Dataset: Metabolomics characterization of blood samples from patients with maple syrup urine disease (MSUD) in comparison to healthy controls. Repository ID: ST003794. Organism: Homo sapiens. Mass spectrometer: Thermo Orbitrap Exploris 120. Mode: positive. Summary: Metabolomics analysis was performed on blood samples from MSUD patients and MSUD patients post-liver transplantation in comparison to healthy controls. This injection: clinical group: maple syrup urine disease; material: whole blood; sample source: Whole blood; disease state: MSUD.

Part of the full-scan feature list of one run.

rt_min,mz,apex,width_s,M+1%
0.59,238.0921,2.7e5,3,-
0.59,187.0577,2.3e5,4,-
0.59,178.0710,1.6e5,4,-
0.59,519.3000,1.3e5,4,-
0.59,274.0146,1.3e5,4,-
0.59,638.1004,1.5e6,5,27
0.59,204.1536,5.0e5,3,-
0.59,192.1230,3.8e5,3,-
0.59,121.0649,3.4e5,22,-
0.59,182.1023,2.8e5,2,-
0.59,708.2562,2.5e5,4,37
0.59,515.2197,2.3e5,3,-
0.59,641.1086,2.3e5,4,-
0.59,370.1708,1.8e5,3,-
0.59,170.0811,1.5e5,5,-
0.59,385.1532,1.2e5,2,-
0.59,157.0244,1.1e5,5,-
0.59,643.1051,1.1e5,5,-
0.60,214.0512,1.5e6,3,15
0.60,272.1063,3.1e5,3,-
0.60,719.1862,2.1e5,3,-
0.60,676.2411,1.3e5,4,-
0.60,88.0217,1.3e5,2,-
0.60,349.0176,1.2e6,8,-
0.60,188.1155,5.9e5,3,22
0.60,302.0191,2.5e5,15,-
0.60,231.1340,2.4e5,3,-
0.60,130.0864,1.9e5,3,-
0.60,636.1052,1.2e5,6,-
0.60,248.0960,1.1e5,2,-
0.61,217.0819,1.5e6,4,9
0.61,384.1500,4.4e5,4,-
0.61,90.0915,3.8e5,3,-
0.61,361.1652,3.2e5,2,-
0.61,73.2741,2.1e5,9,-
0.61,215.0491,1.7e5,2,-
0.61,102.1279,1.7e5,3,-
0.61,642.1076,1.5e5,5,-
0.61,130.9047,1.3e5,33,-
0.61,185.0305,1.3e5,4,-
0.61,357.0084,1.4e6,4,22
0.61,344.0140,4.8e5,12,-
0.61,394.9833,4.6e5,5,-
0.61,518.2960,4.5e5,4,-
0.61,224.1129,3.0e5,4,-
0.61,651.0985,2.3e5,3,-
0.61,186.0761,2.3e5,2,-
0.61,192.0866,1.7e5,2,-
0.61,396.9809,1.7e5,3,-
0.61,522.1878,1.4e5,2,-
0.61,73.5255,1.3e5,3,-
0.61,88.0839,1.2e5,5,-
0.62,247.0925,1.1e6,5,-
0.62,144.1019,8.8e5,3,9
0.62,350.0154,8.7e5,5,11
0.62,293.1149,6.4e5,6,-
0.62,647.1024,6.0e5,3,27
0.62,132.0657,3.3e5,3,-
0.62,797.2672,3.2e5,4,35
0.62,623.1359,2.7e5,4,-
0.62,238.0381,2.6e5,3,-
0.62,499.2136,2.6e5,2,-
0.62,276.1188,2.2e5,4,-
0.62,527.1831,1.5e5,4,-
0.62,255.2318,1.4e5,22,-
0.62,700.0142,1.1e5,2,-
0.62,390.9882,1.0e6,4,12
0.62,337.1603,3.3e5,4,-
0.62,186.1059,2.8e5,2,-
0.62,292.1034,2.4e5,5,-
0.62,190.1186,2.2e5,2,-
0.62,429.0220,2.0e5,3,-
0.62,161.0920,1.6e5,3,-
0.62,603.1537,1.6e5,4,-
0.62,285.2793,1.3e5,7,-
0.62,487.1658,1.3e5,5,-
0.62,231.6008,5.4e5,3,22
0.62,119.0163,4.0e5,3,-
0.62,407.1661,1.8e5,2,-
0.62,337.0622,1.7e5,4,-
0.62,166.0261,1.3e5,4,-
0.62,188.0917,1.3e5,3,-
0.62,429.2080,1.2e5,4,-
0.62,452.9884,1.1e5,2,-
0.63,244.1114,6.5e5,3,16
0.63,175.1076,5.8e5,1,-
0.63,356.0148,2.6e5,4,-
0.63,462.1946,2.4e5,3,-
0.63,257.2476,2.0e5,12,-
0.63,83.0856,1.5e5,5,-
0.63,393.9873,1.4e5,4,-
0.63,136.0427,1.3e5,3,-
0.63,274.0921,1.3e6,4,11
0.63,331.0452,4.9e5,11,-
0.63,274.1031,4.6e5,4,-
0.63,369.3516,3.1e5,18,-
0.63,73.0648,1.9e5,11,-
0.63,527.1585,1.4e5,4,-
0.64,189.0869,9.7e5,1,8
0.64,723.1644,2.5e5,2,-
